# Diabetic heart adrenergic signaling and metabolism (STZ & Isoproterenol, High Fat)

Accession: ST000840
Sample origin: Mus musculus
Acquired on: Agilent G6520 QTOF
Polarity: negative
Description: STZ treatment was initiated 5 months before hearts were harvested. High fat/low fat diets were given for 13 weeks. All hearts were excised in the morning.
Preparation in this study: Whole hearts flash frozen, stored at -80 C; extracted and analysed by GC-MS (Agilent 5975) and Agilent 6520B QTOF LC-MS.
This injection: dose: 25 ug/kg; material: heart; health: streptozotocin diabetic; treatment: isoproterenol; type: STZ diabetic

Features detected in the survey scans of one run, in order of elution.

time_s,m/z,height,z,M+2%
556,812.032,1.8e3,-,-
556,629.063,1.7e3,-,-
556,179.012,1.6e3,-,-
556,386.905,1.6e3,-,-
556,180.011,1.3e3,-,-
556,526.018,1.1e3,-,-
556,703.939,1.0e3,-,-
556,609.084,9.6e2,-,-
556,360.226,8.3e2,-,-
557,701.944,1.4e3,-,-
557,535.895,1.2e3,-,-
557,922.120,8.6e2,-,-
557,157.053,8.4e2,-,-
557,673.009,8.1e2,-,-
557,938.971,8.0e2,-,-
558,598.474,2.6e3,-,-
558,775.132,2.3e3,-,-
558,667.037,1.8e3,-,-
558,694.067,1.0e3,-,-
558,814.030,1.0e3,-,-
558,67.026,1.0e3,-,-
558,1056.513,9.1e2,1,-
558,871.984,8.5e2,-,-
559,498.993,2.5e3,-,-
559,554.951,2.2e3,-,-
559,489.116,2.1e3,-,-
559,556.950,1.9e3,-,-
559,833.085,1.8e3,-,-
559,724.996,1.3e3,-,-
559,130.079,1.0e3,-,-
559,869.988,1.0e3,-,-
559,476.061,9.1e2,-,-
560,482.073,4.5e3,1,12
560,409.956,2.1e3,-,-
560,650.119,2.0e3,-,-
560,776.528,1.6e3,-,-
560,782.952,9.6e2,-,-
560,544.036,9.5e2,-,-
560,198.953,8.6e2,-,-
561,978.622,4.1e3,1,-
